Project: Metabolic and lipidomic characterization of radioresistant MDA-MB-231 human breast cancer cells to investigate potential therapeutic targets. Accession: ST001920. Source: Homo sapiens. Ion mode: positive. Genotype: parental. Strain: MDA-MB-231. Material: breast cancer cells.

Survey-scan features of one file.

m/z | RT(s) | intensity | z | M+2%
806.5 | 12 | 2.0e4 | 1 | -
834.9 | 12 | 2.0e4 | - | -
957.6 | 12 | 1.8e4 | - | -
593.7 | 12 | 1.8e4 | - | -
632.7 | 12 | 1.6e4 | - | -
804.9 | 12 | 3.3e4 | - | -
794.7 | 12 | 2.5e4 | - | -
782.9 | 12 | 2.4e4 | - | -
1168.2 | 12 | 2.3e4 | - | -
766.4 | 12 | 1.9e4 | - | -
744.6 | 12 | 1.9e4 | - | -
944.3 | 12 | 1.8e4 | - | -
1044.6 | 12 | 1.7e4 | - | -
677.1 | 12 | 1.6e4 | - | -
598.3 | 12 | 1.6e4 | - | -
532.5 | 12 | 3.0e4 | - | -
610.9 | 12 | 3.0e4 | - | -
816.9 | 12 | 2.9e4 | - | -
895.1 | 12 | 2.7e4 | - | -
579.3 | 12 | 2.5e4 | - | -
703.5 | 12 | 2.4e4 | - | -
537.2 | 12 | 1.9e4 | - | -
1038.1 | 12 | 1.7e4 | - | -
685.4 | 12 | 1.7e4 | - | -
1031.0 | 12 | 1.6e4 | - | -
794.4 | 12 | 2.4e4 | - | -
704.5 | 12 | 2.3e4 | - | -
671.0 | 12 | 1.8e4 | 1 | -
1038.7 | 12 | 1.7e4 | - | -
607.5 | 12 | 1.6e4 | - | -
721.1 | 12 | 2.2e4 | - | -
792.4 | 12 | 2.0e4 | - | -
522.5 | 12 | 1.6e4 | - | -
811.6 | 12 | 2.1e4 | - | -
1041.9 | 12 | 2.0e4 | 1 | -
613.1 | 12 | 1.8e4 | - | -
780.6 | 12 | 1.7e4 | - | -
813.5 | 12 | 1.7e4 | - | -
676.2 | 12 | 1.6e4 | - | -
810.0 | 12 | 1.6e4 | - | -
768.4 | 12 | 2.6e4 | - | -
577.2 | 12 | 2.5e4 | - | -
596.0 | 12 | 2.3e4 | - | -
687.8 | 12 | 2.3e4 | - | -
986.1 | 12 | 2.1e4 | - | -
797.7 | 12 | 1.8e4 | - | -
676.9 | 12 | 1.7e4 | - | -
1072.3 | 12 | 1.7e4 | - | -
823.8 | 13 | 2.2e4 | 1 | -
833.1 | 13 | 1.9e4 | - | -
687.0 | 13 | 1.8e4 | - | -
730.5 | 13 | 1.8e4 | - | -
748.3 | 13 | 1.7e4 | - | -
776.0 | 13 | 1.7e4 | - | -
684.1 | 13 | 2.4e4 | - | -
624.9 | 13 | 2.1e4 | - | -
1042.3 | 13 | 2.1e4 | - | -
730.4 | 13 | 1.9e4 | - | -
773.4 | 13 | 1.8e4 | - | -
821.6 | 13 | 1.7e4 | - | -
1170.3 | 13 | 1.6e4 | - | -
834.7 | 13 | 2.7e4 | - | -
768.5 | 13 | 2.0e4 | - | -
792.2 | 13 | 1.6e4 | - | -
683.7 | 13 | 1.6e4 | - | -
718.5 | 13 | 2.4e4 | - | -
612.0 | 13 | 1.9e4 | - | -
685.9 | 13 | 2.3e4 | - | -
579.6 | 13 | 2.1e4 | 1 | -
643.0 | 13 | 1.8e4 | - | -
704.4 | 13 | 1.7e4 | - | -
625.6 | 13 | 1.6e4 | - | -
777.3 | 13 | 1.6e4 | - | -
799.6 | 13 | 2.5e4 | - | -
784.1 | 13 | 2.4e4 | - | -
783.5 | 13 | 2.2e4 | - | -
1168.7 | 13 | 2.1e4 | - | -
1010.0 | 13 | 2.1e4 | - | -
579.8 | 13 | 1.8e4 | - | -
706.7 | 13 | 1.8e4 | - | -
895.9 | 13 | 3.1e4 | - | -
817.8 | 13 | 2.6e4 | - | -
614.0 | 13 | 1.7e4 | - | -
522.9 | 13 | 1.6e4 | - | -
1036.1 | 13 | 2.6e4 | 1 | -
608.1 | 13 | 2.5e4 | - | -
798.8 | 13 | 2.4e4 | - | -
1033.4 | 13 | 1.9e4 | - | -
1036.3 | 13 | 1.9e4 | - | -
735.6 | 13 | 1.8e4 | - | -
532.2 | 14 | 3.3e4 | 1 | -
814.9 | 14 | 2.2e4 | - | -
1041.4 | 14 | 1.7e4 | - | -
562.7 | 14 | 2.8e4 | - | -
610.1 | 14 | 2.6e4 | - | -
508.6 | 14 | 2.4e4 | - | -
794.4 | 14 | 2.0e4 | - | -
769.5 | 14 | 1.9e4 | - | -
945.4 | 14 | 1.8e4 | - | -
789.9 | 14 | 2.8e4 | 1 | -
706.5 | 14 | 2.6e4 | 1 | -
895.1 | 14 | 2.2e4 | - | -
626.7 | 14 | 1.8e4 | - | -
814.2 | 14 | 1.6e4 | - | -
1008.5 | 14 | 1.9e4 | - | -
591.0 | 14 | 1.9e4 | - | -
756.5 | 14 | 1.7e4 | - | -
532.3 | 14 | 3.1e4 | - | -
759.6 | 14 | 3.0e4 | - | -
796.3 | 14 | 2.2e4 | - | -
834.9 | 14 | 2.2e4 | - | -
627.3 | 14 | 2.0e4 | - | -
776.1 | 14 | 1.7e4 | - | -
1155.8 | 14 | 1.7e4 | - | -
897.5 | 14 | 1.6e4 | - | -
1027.4 | 14 | 1.6e4 | - | -
834.2 | 14 | 2.1e4 | - | -
531.8 | 14 | 2.0e4 | - | -
734.7 | 14 | 2.8e4 | - | -
833.9 | 14 | 2.3e4 | - | -
757.8 | 14 | 2.2e4 | - | -
815.9 | 14 | 2.2e4 | - | -
896.9 | 14 | 1.9e4 | - | -
791.1 | 14 | 1.8e4 | - | -
1030.5 | 14 | 1.8e4 | - | -
809.6 | 14 | 1.7e4 | - | -
811.7 | 14 | 1.6e4 | - | -
609.0 | 14 | 2.7e4 | - | -
480.6 | 14 | 2.0e4 | - | -
585.4 | 14 | 1.6e4 | - | -
1014.3 | 15 | 2.8e4 | - | -
985.3 | 15 | 2.4e4 | - | -
719.8 | 15 | 2.3e4 | - | -
1168.3 | 15 | 1.9e4 | - | -
906.8 | 15 | 1.6e4 | - | -
822.6 | 15 | 2.3e4 | - | -
576.3 | 15 | 2.1e4 | - | -
776.2 | 15 | 1.9e4 | - | -
1033.4 | 15 | 1.7e4 | - | -
943.5 | 15 | 1.6e4 | - | -
685.1 | 15 | 2.3e4 | - | -
1035.2 | 15 | 2.1e4 | - | -
773.1 | 15 | 1.6e4 | - | -
782.6 | 15 | 3.2e4 | - | -
895.4 | 15 | 2.5e4 | - | -
747.5 | 15 | 2.1e4 | - | -
507.3 | 15 | 2.0e4 | - | -
733.5 | 15 | 3.1e4 | - | -
611.1 | 15 | 3.0e4 | - | -
796.6 | 15 | 2.5e4 | - | -
508.6 | 15 | 2.5e4 | - | -
576.8 | 15 | 2.4e4 | - | -
686.1 | 15 | 1.8e4 | - | -
818.1 | 15 | 3.4e4 | - | -
575.9 | 15 | 2.3e4 | - | -
748.4 | 15 | 2.1e4 | 1 | -
812.2 | 15 | 2.0e4 | - | -
1168.4 | 15 | 2.0e4 | - | -
615.1 | 15 | 1.9e4 | - | -
772.6 | 15 | 1.7e4 | - | -
1087.1 | 15 | 1.6e4 | - | -
685.0 | 15 | 2.2e4 | - | -
774.8 | 15 | 2.1e4 | - | -
564.7 | 15 | 1.8e4 | - | -
1169.8 | 15 | 1.7e4 | - | -
895.6 | 15 | 2.8e4 | - | -
578.5 | 15 | 2.6e4 | - | -
747.5 | 15 | 2.2e4 | - | -
799.2 | 15 | 2.1e4 | - | -
1036.1 | 15 | 2.1e4 | - | -
811.1 | 15 | 1.8e4 | - | -
1099.5 | 15 | 1.6e4 | - | -
762.5 | 16 | 3.1e4 | - | -
718.5 | 16 | 3.0e4 | - | -
744.4 | 16 | 2.0e4 | - | -
776.9 | 16 | 1.8e4 | - | -
1040.6 | 16 | 1.6e4 | - | -
830.7 | 16 | 2.2e4 | - | -
1061.3 | 16 | 1.7e4 | - | -
628.0 | 16 | 1.7e4 | - | -
985.5 | 16 | 2.3e4 | - | -
798.2 | 16 | 2.2e4 | - | -
833.7 | 16 | 2.2e4 | - | -
1035.4 | 16 | 2.1e4 | - | -
1038.7 | 16 | 1.6e4 | - | -
799.9 | 16 | 2.5e4 | - | -
797.3 | 16 | 2.2e4 | - | -
595.8 | 16 | 2.1e4 | - | -
1070.0 | 16 | 1.7e4 | - | -
772.7 | 16 | 1.7e4 | - | -
688.0 | 16 | 1.6e4 | - | -
610.5 | 16 | 3.0e4 | - | -
610.9 | 16 | 2.9e4 | - | -
608.4 | 16 | 2.7e4 | - | -
576.8 | 16 | 2.7e4 | - | -
706.6 | 16 | 2.6e4 | - | -
608.9 | 16 | 2.6e4 | - | -
768.5 | 16 | 2.5e4 | - | -
579.6 | 16 | 2.2e4 | - | -
627.4 | 16 | 2.0e4 | - | -
575.7 | 16 | 1.8e4 | - | -
598.7 | 16 | 1.7e4 | - | -
601.1 | 16 | 1.7e4 | - | -
610.2 | 16 | 2.9e4 | - | -
811.6 | 16 | 2.0e4 | - | -
959.8 | 16 | 1.6e4 | - | -
640.9 | 16 | 1.6e4 | - | -
895.4 | 16 | 2.7e4 | - | -
733.1 | 16 | 2.3e4 | - | -
795.9 | 16 | 2.2e4 | - | -
780.4 | 16 | 2.1e4 | - | -
774.9 | 16 | 2.1e4 | - | -
812.5 | 16 | 2.1e4 | - | -
783.8 | 16 | 2.1e4 | - | -
792.3 | 16 | 1.7e4 | - | -
1168.5 | 17 | 2.3e4 | - | -
508.7 | 17 | 2.3e4 | 1 | -
522.5 | 17 | 2.0e4 | - | -
1014.7 | 17 | 1.8e4 | - | -
624.6 | 17 | 1.7e4 | - | -
614.7 | 17 | 1.7e4 | - | -
622.9 | 17 | 1.6e4 | - | -
808.5 | 17 | 2.2e4 | - | -
504.6 | 17 | 1.8e4 | - | -
790.9 | 17 | 1.6e4 | - | -
748.5 | 17 | 2.6e4 | - | -
585.1 | 17 | 2.5e4 | - | -
817.4 | 17 | 2.3e4 | - | -
1042.0 | 17 | 1.7e4 | - | -
827.2 | 17 | 1.7e4 | - | -
705.6 | 17 | 1.6e4 | - | -
1072.5 | 17 | 1.6e4 | - | -
768.7 | 17 | 2.2e4 | 1 | -
824.7 | 17 | 2.0e4 | - | -
670.6 | 17 | 1.9e4 | - | -
598.5 | 17 | 1.8e4 | - | -
747.7 | 17 | 1.7e4 | - | -
608.5 | 17 | 2.9e4 | - | -
533.2 | 17 | 2.3e4 | - | -
794.5 | 17 | 1.9e4 | - | -
591.0 | 17 | 1.8e4 | - | -
671.2 | 17 | 1.7e4 | - | -
598.7 | 17 | 1.7e4 | - | -
575.3 | 17 | 1.6e4 | - | -
626.9 | 17 | 2.1e4 | - | -
798.0 | 17 | 1.6e4 | - | -
908.7 | 17 | 1.6e4 | - | -
564.2 | 17 | 2.9e4 | - | -
687.4 | 17 | 2.1e4 | - | -
593.8 | 17 | 1.9e4 | - | -
680.1 | 17 | 1.8e4 | - | -
1014.0 | 17 | 3.1e4 | - | -
805.0 | 17 | 2.8e4 | - | -
684.2 | 17 | 2.3e4 | - | -
832.7 | 17 | 2.1e4 | - | -
757.6 | 17 | 1.8e4 | - | -
600.6 | 17 | 1.8e4 | - | -
625.2 | 17 | 1.6e4 | - | -
762.2 | 18 | 3.2e4 | - | -
686.3 | 18 | 2.1e4 | - | -
1071.0 | 18 | 1.7e4 | - | -
783.6 | 18 | 3.2e4 | - | -
808.8 | 18 | 2.4e4 | - | -
822.7 | 18 | 1.9e4 | - | -
677.1 | 18 | 1.7e4 | - | -
592.2 | 18 | 1.6e4 | - | -
1035.8 | 18 | 2.6e4 | - | -
832.9 | 18 | 2.5e4 | 1 | -
813.7 | 18 | 2.1e4 | - | -
565.2 | 18 | 2.0e4 | - | -
1071.3 | 18 | 1.7e4 | - | -
827.5 | 18 | 1.6e4 | - | -
721.3 | 18 | 2.4e4 | - | -
815.9 | 18 | 1.9e4 | - | -
759.5 | 18 | 3.5e4 | - | -
789.5 | 18 | 3.2e4 | - | -
816.8 | 18 | 2.8e4 | - | -
1169.3 | 18 | 2.5e4 | - | -
1037.4 | 18 | 2.3e4 | - | -
735.5 | 18 | 2.2e4 | - | -
806.5 | 18 | 2.2e4 | - | -
1034.0 | 18 | 2.0e4 | 1 | -
985.2 | 18 | 2.0e4 | - | -
831.3 | 18 | 1.7e4 | - | -
825.9 | 18 | 1.6e4 | - | -
759.1 | 18 | 3.4e4 | - | -
706.4 | 18 | 2.3e4 | 1 | -
601.0 | 18 | 1.7e4 | 1 | -
1037.7 | 18 | 1.7e4 | - | -
1072.6 | 18 | 1.6e4 | - | -
816.9 | 18 | 2.7e4 | - | -
768.4 | 18 | 2.7e4 | - | -
703.4 | 18 | 2.4e4 | - | -
612.9 | 18 | 2.0e4 | 1 | -
812.5 | 18 | 1.8e4 | - | -
826.3 | 18 | 1.8e4 | - | -
1036.4 | 18 | 2.5e4 | - | -
1044.2 | 18 | 2.2e4 | - | -
811.5 | 18 | 1.8e4 | - | -
626.0 | 18 | 1.7e4 | - | -
823.5 | 18 | 1.6e4 | - | -
795.9 | 19 | 2.5e4 | - | -
1034.1 | 19 | 2.0e4 | - | -
795.9 | 19 | 2.0e4 | - | -
821.1 | 19 | 1.9e4 | - | -
1038.3 | 19 | 1.9e4 | - | -
825.1 | 19 | 1.7e4 | - | -
594.4 | 19 | 3.0e4 | - | -
817.1 | 19 | 2.6e4 | - | -
719.4 | 19 | 2.0e4 | - | -
831.9 | 19 | 1.7e4 | - | -
806.6 | 19 | 1.6e4 | - | -
824.3 | 19 | 1.6e4 | - | -
749.5 | 19 | 2.3e4 | - | -
772.6 | 19 | 1.9e4 | - | -
686.5 | 19 | 1.8e4 | - | -
614.6 | 19 | 1.7e4 | - | -
832.1 | 19 | 2.4e4 | - | -
685.0 | 19 | 1.8e4 | - | -
766.5 | 19 | 1.6e4 | - | -
610.5 | 19 | 2.8e4 | - | -
706.6 | 19 | 2.5e4 | - | -
808.5 | 19 | 2.3e4 | - | -
795.5 | 19 | 2.1e4 | - | -
1040.2 | 19 | 2.1e4 | - | -
750.4 | 19 | 1.8e4 | - | -
783.2 | 19 | 1.8e4 | - | -
833.5 | 19 | 1.7e4 | - | -
579.1 | 19 | 3.0e4 | - | -
608.7 | 19 | 3.0e4 | - | -
508.7 | 19 | 2.1e4 | - | -
823.1 | 19 | 2.0e4 | - | -
537.2 | 19 | 1.9e4 | - | -
841.7 | 19 | 1.7e4 | - | -
684.0 | 19 | 2.7e4 | - | -
814.9 | 19 | 2.6e4 | - | -
809.5 | 19 | 2.3e4 | - | -
1014.1 | 19 | 2.3e4 | - | -
609.5 | 19 | 2.1e4 | - | -
1055.9 | 19 | 1.8e4 | - | -
770.5 | 19 | 1.8e4 | - | -
687.5 | 19 | 1.8e4 | - | -
812.6 | 19 | 1.7e4 | - | -
686.9 | 19 | 1.6e4 | - | -
615.5 | 19 | 1.6e4 | - | -
615.0 | 19 | 1.9e4 | - | -
792.5 | 19 | 1.8e4 | - | -
707.6 | 19 | 1.8e4 | - | -
730.4 | 19 | 1.7e4 | - | -
522.9 | 19 | 1.6e4 | - | -
611.8 | 20 | 2.7e4 | - | -
759.7 | 20 | 2.6e4 | - | -
1034.3 | 20 | 2.1e4 | - | -
585.2 | 20 | 2.1e4 | - | -
776.0 | 20 | 2.0e4 | - | -
601.1 | 20 | 1.9e4 | - | -
562.6 | 20 | 1.9e4 | - | -
784.0 | 20 | 1.9e4 | - | -
703.5 | 20 | 2.5e4 | - | -
798.7 | 20 | 2.2e4 | - | -
625.9 | 20 | 2.2e4 | - | -
775.5 | 20 | 1.8e4 | - | -
1088.1 | 20 | 1.8e4 | - | -
735.7 | 20 | 1.9e4 | - | -
733.9 | 20 | 2.4e4 | - | -
721.4 | 20 | 2.2e4 | - | -
576.1 | 20 | 2.2e4 | - | -
593.0 | 20 | 2.6e4 | - | -
564.5 | 20 | 2.1e4 | - | -
606.9 | 20 | 1.7e4 | - | -
642.4 | 20 | 1.7e4 | - | -
805.8 | 20 | 1.7e4 | - | -
1062.8 | 20 | 1.6e4 | - | -
718.5 | 20 | 2.9e4 | - | -
816.9 | 20 | 2.9e4 | - | -
774.6 | 20 | 2.4e4 | - | -
680.1 | 20 | 2.3e4 | - | -
797.3 | 20 | 2.1e4 | - | -
686.0 | 20 | 1.8e4 | - | -
769.4 | 20 | 1.7e4 | - | -
986.6 | 20 | 1.6e4 | - | -
610.2 | 20 | 2.5e4 | - | -
823.2 | 20 | 1.9e4 | - | -
1033.3 | 20 | 1.8e4 | - | -
776.4 | 20 | 1.8e4 | - | -
777.2 | 20 | 1.8e4 | - | -
1037.8 | 20 | 1.7e4 | - | -
1037.1 | 21 | 2.0e4 | - | -
1037.5 | 21 | 1.8e4 | - | -
615.9 | 21 | 1.7e4 | - | -
895.8 | 21 | 3.2e4 | - | -
592.8 | 21 | 2.6e4 | - | -
833.1 | 21 | 2.4e4 | - | -
1168.3 | 21 | 3.0e4 | - | -
1035.8 | 21 | 2.5e4 | - | -
703.8 | 21 | 1.8e4 | - | -
592.0 | 21 | 1.8e4 | - | -
775.9 | 21 | 1.7e4 | - | -
608.6 | 21 | 2.4e4 | - | -
579.6 | 21 | 2.2e4 | - | -
